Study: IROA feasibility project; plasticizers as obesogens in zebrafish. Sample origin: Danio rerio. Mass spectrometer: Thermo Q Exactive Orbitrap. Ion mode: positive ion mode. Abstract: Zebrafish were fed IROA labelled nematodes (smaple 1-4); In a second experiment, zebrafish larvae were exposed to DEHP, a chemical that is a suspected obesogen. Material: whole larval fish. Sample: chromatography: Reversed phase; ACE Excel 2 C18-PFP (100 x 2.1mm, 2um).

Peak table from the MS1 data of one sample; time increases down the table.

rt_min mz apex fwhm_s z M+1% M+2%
7.22 402.667 8.3e4 2 2 38 -
7.23 300.436 6.8e4 2 3 42 -
7.24 431.178 1.7e5 2 2 44 -
7.24 181.084 8.4e4 3 - - -
7.24 141.091 6.5e4 3 - - -
7.24 74.060 1.2e5 7 - - -
7.24 230.047 4.2e4 2 - - -
7.26 83.517 4.3e4 14 - - -
7.28 90.521 8.0e4 3 - - -
7.28 229.154 6.9e4 2 1 14 -
7.28 102.091 8.2e4 4 - - -
7.29 177.113 7.6e4 4 2 23 -
7.29 89.507 1.7e5 23 - - -
7.29 353.218 5.2e4 5 - - -
7.30 123.049 7.3e4 1 - - -
7.31 206.102 4.3e4 2 - - -
7.31 338.144 3.5e5 2 2 37 -
7.31 238.415 1.4e5 2 3 31 -
7.31 675.281 7.4e4 2 1 32 -
7.31 357.117 6.1e4 2 2 31 -
7.31 189.076 4.3e4 2 - - -
7.32 218.984 5.4e4 67 - - -
7.33 229.154 7.2e4 2 1 14 -
7.33 83.037 6.6e4 7 - - -
7.33 328.232 4.8e4 2 - - -
7.33 146.151 4.2e4 2 - - -
7.34 300.201 3.4e5 2 1 12 -
7.34 305.156 1.8e5 2 1 14 -
7.34 283.174 1.6e5 2 1 17 -
7.34 161.064 5.7e4 2 - - -
7.34 91.524 1.0e5 66 - - -
7.35 223.093 1.8e5 2 1 10 -
7.35 246.169 5.7e4 2 - - -
7.35 90.507 5.5e4 3 - - -
7.35 183.101 6.4e4 2 - - -
7.35 70.514 4.4e4 5 - - -
7.36 146.980 1.6e5 6 1 5 -
7.36 345.152 5.7e4 2 2 27 -
7.37 225.109 6.9e4 22 - - -
7.37 139.123 6.8e4 2 - - -
7.37 111.522 4.4e4 17 - - -
7.38 199.128 5.3e4 4 2 31 -
7.39 192.138 3.1e5 3 1 12 -
7.39 190.036 1.2e5 2 2 16 -
7.39 219.075 1.1e5 2 - - -
7.39 167.034 7.8e4 2 - - -
7.39 435.158 4.6e4 2 - - -
7.39 155.526 4.6e4 2 - - -
7.40 167.526 3.6e5 2 2 12 -
7.40 591.191 3.6e5 1 1 29 -
7.40 196.026 3.4e5 2 2 20 -
7.40 334.054 2.4e5 2 1 14 7
7.40 180.051 2.3e5 2 2 19 -
7.40 462.619 2.1e5 1 2 56 -
7.40 108.536 1.1e5 2 - - -
7.40 218.066 1.0e5 2 - - -
7.40 194.067 9.1e4 2 - - -
7.40 199.041 8.3e4 2 - - -
7.40 174.516 8.0e4 2 - - -
7.40 216.515 7.1e4 2 - - -
7.40 323.057 6.8e4 1 2 32 -
7.40 610.165 6.8e4 1 2 65 -
7.40 307.084 6.7e4 1 2 24 -
7.40 137.515 6.2e4 2 - - -
7.40 208.082 6.0e4 2 - - -
7.40 198.120 5.9e4 11 - - -
7.40 108.518 5.7e4 3 - - -
7.40 97.029 5.1e4 2 - - -
7.40 292.544 4.8e4 1 2 32 -
7.40 327.141 4.3e4 1 - - -
7.40 111.541 1.6e5 3 - - -
7.40 254.089 7.7e4 2 - - -
7.40 189.056 7.6e4 1 2 27 -
7.40 629.138 6.9e4 2 - - -
7.40 340.063 6.7e4 2 - - -
7.40 147.031 4.6e4 82 - - -
7.40 189.043 8.2e4 2 - - -
7.40 113.036 5.6e4 3 - - -
7.41 302.194 1.2e5 2 1 20 -
7.41 222.148 5.6e4 2 - - -
7.42 301.119 5.4e4 2 - - -
7.43 83.536 9.5e4 26 - - -
7.43 280.103 7.2e4 2 - - -
7.43 132.101 4.3e4 2 - - -
7.45 90.521 8.3e4 5 - - -
7.45 90.550 6.8e4 5 - - -
7.45 313.049 4.9e4 2 - - -
7.45 314.179 4.9e4 2 - - -
7.45 319.136 4.2e4 2 - - -
7.47 89.507 1.7e5 8 - - -
7.47 109.022 7.9e4 52 - - -
7.47 156.042 2.7e5 14 - - -
7.47 232.154 4.6e4 2 - - -
7.48 146.151 8.1e4 1 3 20 -
7.48 96.526 4.8e4 14 - - -
7.49 162.008 4.5e4 14 - - -
7.50 74.060 1.3e5 14 - - -
7.50 94.546 4.7e4 36 - - -
7.50 186.019 5.4e4 14 - - -
7.50 299.146 5.3e4 2 - - -
7.50 130.509 4.8e4 15 - - -
7.50 94.521 4.3e4 13 - - -
7.51 83.037 7.2e4 3 - - -
7.51 136.112 5.0e4 3 - - -
7.52 82.022 1.4e5 16 - - -
7.52 90.507 6.7e4 6 - - -
7.52 152.947 4.9e4 14 - - -
7.53 83.517 5.7e4 14 - - -
7.54 125.059 4.3e4 4 - - -
7.54 349.183 1.1e5 2 1 14 -
7.54 327.200 1.1e5 2 1 18 -
7.54 159.065 6.8e4 2 - - -
7.54 239.125 5.4e4 2 - - -
7.54 171.065 9.0e4 2 - - -
7.54 90.548 8.1e4 9 - - -
7.55 111.522 5.3e4 15 - - -
7.55 90.503 7.5e4 1 - - -
7.56 220.116 6.6e4 2 1 17 -
7.56 132.102 6.5e4 2 - - -
7.56 228.133 1.4e5 2 - - -
7.56 123.554 6.5e4 10 - - -
7.56 313.162 5.4e4 2 - - -
7.57 116.107 5.3e4 2 - - -
7.57 196.037 5.2e4 2 - - -
7.58 294.083 2.3e5 2 1 15 -
7.58 172.102 9.7e4 9 - - -
7.58 109.522 5.1e4 36 - - -
7.58 102.061 5.0e4 6 - - -
7.58 152.036 4.2e4 3 - - -
7.59 224.091 1.1e5 2 1 11 -
7.59 230.150 5.3e4 2 - - -
7.59 73.065 1.2e5 10 - - -
7.59 166.144 8.6e4 9 - - -
7.59 215.125 7.3e4 4 - - -
7.60 117.091 9.3e4 9 - - -
7.60 194.175 1.6e5 11 1 11 -
7.60 131.106 1.2e5 9 - - -
7.61 92.522 3.5e5 16 - - -
7.61 169.086 2.3e5 2 1 9 -
7.61 209.078 9.5e4 2 - - -
7.61 204.122 4.8e4 2 - - -
7.61 77.999 5.0e4 4 - - -
7.62 171.065 4.7e4 2 - - -
7.62 102.006 4.5e4 3 - - -
7.63 264.141 7.4e4 2 - - -
7.63 90.549 8.5e4 4 - - -
7.63 73.532 5.8e4 30 - - -
7.63 257.147 4.7e4 1 - - -
7.64 313.162 1.5e5 2 - - -
7.64 89.507 2.2e5 8 - - -
7.64 76.029 8.0e4 1 - - -
7.64 195.993 6.1e4 90 - - -
7.64 135.100 4.2e4 1 - - -
7.64 229.092 9.3e4 2 - - -
7.64 117.066 5.6e4 2 - - -
7.65 75.030 1.6e5 1 - - -
7.65 164.561 1.1e5 3 - - -
7.65 79.520 9.7e4 1 - - -
7.65 173.079 8.4e4 2 - - -
7.65 156.561 6.7e4 2 - - -
7.65 246.073 3.1e5 2 - - -
7.65 193.100 2.5e5 1 - - -
7.65 224.111 1.2e5 2 - - -
7.65 91.542 9.3e4 2 - - -
7.65 118.072 5.1e4 1 - - -
7.65 119.071 3.5e5 2 - - -
7.65 76.030 3.3e5 2 - - -
7.65 430.259 3.0e5 2 - - -
7.65 153.105 3.0e5 2 - - -
7.65 163.095 2.7e5 2 - - -
7.65 147.099 2.7e5 2 - - -
7.65 117.056 2.5e5 2 - - -
7.65 197.101 2.2e5 2 - - -
7.65 148.057 2.1e5 2 - - -
7.65 200.103 1.8e5 2 - - -
7.65 159.092 1.8e5 2 - - -
7.65 292.067 1.8e5 2 - - -
7.65 260.098 1.7e5 2 - - -
7.65 146.091 1.3e5 2 - - -
7.65 235.106 1.3e5 2 - - -
7.65 248.123 1.2e5 2 - - -
7.65 113.035 1.2e5 1 - - -
7.65 144.049 1.1e5 1 - - -
7.65 461.188 1.0e5 1 - - -
7.65 118.065 7.2e4 2 - - -
7.66 130.966 3.4e5 187 - - -
7.66 420.224 2.5e5 2 1 37 -
7.66 75.030 2.1e5 1 - - -
7.66 124.083 2.0e5 2 - - -
7.66 181.097 1.9e5 2 - - -
7.66 108.536 1.9e5 3 - - -
7.66 153.054 3.0e5 2 - - -
7.66 84.064 3.0e5 3 - - -
7.66 422.237 2.0e5 2 - - -
7.66 412.206 1.7e5 2 - - -
7.66 168.121 1.5e5 2 - - -
7.66 119.090 1.2e5 3 - - -
7.66 99.014 1.1e5 13 - - -
7.66 445.222 1.0e5 2 - - -
7.66 154.087 9.6e4 2 - - -
7.66 168.093 8.8e4 2 - - -
7.66 152.099 6.9e4 2 - - -
7.66 140.107 5.0e4 2 - - -
7.66 144.081 4.8e4 3 - - -
7.66 111.541 3.4e5 3 - - -
7.66 232.129 2.8e5 2 - - -
7.66 220.117 2.7e5 2 - - -
7.66 146.060 1.6e5 2 - - -
7.66 130.065 1.5e5 2 - - -
7.66 138.091 1.2e5 2 - - -
7.66 395.410 1.2e5 62 - - -
7.67 168.571 2.3e5 2 - - -
7.67 469.206 7.4e4 2 - - -
7.67 453.241 1.3e5 2 - - -
7.67 126.990 9.6e4 6 - - -
7.67 111.521 7.7e4 1 - - -
7.67 90.055 6.0e4 18 - - -
7.67 185.121 5.0e4 1 - - -
7.67 193.143 6.6e4 3 - - -
7.67 194.175 6.0e4 3 - - -
7.68 132.809 2.0e5 39 - - -
7.68 91.524 1.3e5 7 - - -
7.68 70.514 6.8e4 3 - - -
7.68 90.505 5.3e4 2 - - -
7.68 97.028 4.6e4 3 - - -
7.68 84.057 4.4e4 3 - - -
7.68 173.030 7.0e4 51 - - -
7.68 190.993 5.9e4 49 - - -
7.68 172.102 5.1e4 3 - - -
7.68 147.031 4.4e4 92 - - -
7.68 101.528 1.9e5 3 - - -
7.68 83.536 1.0e5 4 - - -
7.68 156.966 7.0e4 92 - - -
7.68 299.145 6.3e4 1 - - -
7.68 164.994 6.3e4 50 - - -
7.68 77.999 6.1e4 12 - - -
7.68 177.957 4.9e4 50 - - -
7.69 257.148 5.0e4 1 - - -
7.70 281.135 8.2e4 2 1 13 -
7.71 124.076 1.8e5 2 1 7 -
7.71 90.503 7.8e4 6 - - -
7.71 388.252 2.6e5 2 1 19 -
7.71 264.142 1.1e5 2 - - -
7.71 371.226 7.0e4 2 1 18 -
7.71 393.207 6.2e4 2 1 29 -
7.72 272.159 1.3e5 2 - - -
7.73 215.125 6.8e4 3 - - -
7.73 150.014 5.8e4 50 - - -
7.73 329.156 9.6e4 4 1 16 -
7.73 102.062 4.8e4 3 - - -
7.74 90.521 8.9e4 7 - - -
7.75 73.532 6.1e4 5 - - -
7.75 281.135 6.7e4 2 1 18 -
7.75 119.001 6.1e4 50 - - -
7.77 295.128 3.4e5 2 1 13 -
7.77 90.548 8.6e4 8 - - -
7.77 102.063 5.0e4 2 - - -
7.79 243.183 1.3e5 5 2 36 -
7.79 253.140 5.3e4 2 - - -
7.81 204.138 4.5e4 2 - - -
7.82 82.022 1.4e5 14 - - -
7.82 258.143 1.4e5 2 - - -
7.82 250.127 7.2e4 2 - - -
7.83 146.151 5.4e4 3 - - -
7.83 402.232 5.0e4 2 - - -
7.84 83.517 5.7e4 18 - - -
7.84 90.507 5.3e4 2 - - -
7.85 127.075 7.3e4 3 - - -
7.86 158.097 3.2e5 3 1 13 -
7.86 125.059 6.9e4 12 - - -
7.86 141.044 6.9e4 2 - - -
7.86 437.236 5.4e4 2 1 17 -
7.86 129.536 4.2e4 2 - - -
7.86 432.280 2.2e5 2 1 20 -
7.86 143.070 8.5e4 2 - - -
7.86 415.252 4.6e4 2 - - -
7.87 267.120 2.6e5 2 1 14 -
7.87 227.128 1.3e5 2 1 16 -
7.87 297.130 8.1e4 3 1 15 -
7.87 283.094 4.7e4 2 - - -
7.87 195.968 4.4e4 49 - - -
7.87 187.097 4.5e4 3 - - -
7.88 209.078 2.1e5 2 1 11 -
7.88 169.086 2.0e5 3 1 9 -
7.88 204.122 1.1e5 2 1 10 -
7.88 155.154 8.0e4 5 - - -
7.88 114.091 5.5e4 36 - - -
7.89 232.154 5.3e4 2 - - -
7.89 208.133 4.5e4 3 - - -
7.89 218.984 5.6e4 50 - - -
7.89 74.060 1.8e5 23 - - -
7.89 77.999 5.1e4 2 - - -
7.89 201.124 4.2e4 2 - - -
7.90 281.136 1.1e5 2 - - -
7.90 144.992 6.1e4 50 - - -
7.90 323.085 5.6e4 2 - - -
7.90 159.557 1.5e5 2 2 14 -
7.90 341.157 9.3e4 2 1 21 -
7.90 171.065 6.2e4 2 - - -
7.90 183.101 5.9e4 7 1 13 -
7.90 108.536 5.5e4 3 - - -
7.91 156.042 2.7e5 49 - - -
7.91 89.507 2.0e5 16 - - -
7.91 74.060 1.9e5 1 - - -
7.91 197.100 1.1e5 2 - - -
7.91 309.130 7.5e4 2 - - -
7.91 90.504 6.0e4 2 - - -
7.91 223.093 4.5e4 5 - - -
7.91 239.125 7.1e4 2 - - -
7.92 82.022 1.4e5 2 - - -
7.93 114.073 1.9e5 75 - - -
7.94 90.507 5.9e4 6 - - -
7.94 83.037 7.5e4 4 - - -
7.95 194.044 1.4e5 2 1 10 -
7.95 173.081 7.9e4 2 1 13 -
7.95 228.133 5.4e4 2 - - -
7.95 192.028 5.1e4 2 - - -
7.95 99.014 9.5e4 13 - - -
7.96 102.006 6.6e4 8 - - -
7.96 225.109 4.5e4 2 - - -
7.97 73.532 6.5e4 14 - - -
7.98 267.120 2.2e5 2 - - -
7.98 89.507 2.0e5 24 - - -
7.98 309.130 6.5e4 2 1 18 -
7.99 337.088 6.4e4 3 1 14 -
7.99 70.514 4.7e4 6 - - -
8.00 476.306 1.3e5 2 1 21 -
8.02 90.503 9.0e4 1 - - -
8.03 267.120 2.4e5 2 1 12 -
8.03 177.100 1.5e5 2 1 8 -
8.03 271.115 9.2e4 3 1 13 -
8.03 102.061 6.4e4 12 - - -
8.03 73.532 5.8e4 2 - - -
8.03 82.022 1.5e5 8 - - -
8.03 227.128 1.2e5 2 1 15 -
8.03 98.014 9.0e4 226 - - -
8.03 200.175 6.7e4 2 - - -
8.03 128.107 6.5e4 3 - - -
8.03 262.165 5.7e4 2 1 9 -
8.03 102.062 5.4e4 2 - - -
8.04 149.023 2.9e5 5 1 9 -
8.04 167.033 9.3e4 3 - - -
8.04 144.021 7.4e4 5 - - -
8.04 229.146 1.9e5 2 1 22 -
8.04 197.078 1.2e5 3 1 4 -
8.04 157.086 4.8e4 3 - - -
8.04 99.044 4.3e4 4 - - -
8.05 212.120 4.5e4 2 - - -
8.05 239.088 1.1e5 2 1 10 -
8.05 182.107 9.1e4 4 2 25 -
8.05 83.517 6.1e4 9 - - -
8.07 185.080 6.2e4 3 - - -
8.07 90.507 5.6e4 8 - - -
8.08 195.993 5.0e4 141 - - -
8.08 162.008 4.6e4 50 - - -
8.08 309.130 8.8e4 3 1 16 -
8.09 91.524 1.1e5 40 - - -
8.09 253.140 7.2e4 2 - - -
8.09 341.157 4.5e4 6 - - -
8.09 160.097 4.5e4 2 - - -
8.10 269.135 1.0e5 3 1 13 -
8.10 271.115 1.8e5 2 1 10 -
8.10 287.088 4.3e4 2 - - -
8.11 127.112 7.3e4 6 - - -
8.11 109.101 6.5e4 6 - - -
8.11 253.104 5.2e4 2 - - -
8.11 90.550 6.6e4 2 - - -
8.11 102.062 4.4e4 2 - - -
8.11 520.332 8.2e4 2 1 26 -
8.11 155.070 4.4e4 2 - - -
8.12 297.129 9.1e4 4 1 18 -
8.12 173.081 8.4e4 2 - - -
8.12 76.030 7.3e4 1 - - -
8.12 70.514 4.9e4 29 - - -
8.12 174.570 7.0e4 2 - - -
8.13 219.110 3.3e5 2 - - -
8.13 199.987 3.0e5 217 - - -
8.13 329.157 2.9e5 2 1 17 -
8.13 229.139 2.1e5 2 - - -
8.13 281.135 1.5e5 2 1 16 -
8.13 152.108 1.2e5 2 - - -
8.13 345.130 8.5e4 2 1 15 -
8.13 166.086 6.1e4 2 - - -
8.13 170.561 4.4e4 2 - - -
8.13 312.085 4.4e4 2 - - -
8.13 181.125 2.8e5 2 - - -
8.13 179.110 1.9e5 2 - - -
8.13 144.081 1.5e5 2 - - -
8.13 174.110 1.3e5 2 - - -
8.13 183.141 1.2e5 2 - - -
8.13 230.138 1.1e5 2 - - -
8.13 83.536 1.0e5 75 - - -
8.13 176.126 6.7e4 2 - - -
8.13 226.127 6.7e4 2 - - -
8.13 171.088 5.8e4 2 - - -
8.13 183.576 4.3e4 1 - - -
8.13 111.541 2.0e5 3 - - -
8.13 108.536 7.9e4 2 - - -
8.14 113.036 6.2e4 3 - - -
8.15 99.014 9.3e4 24 - - -
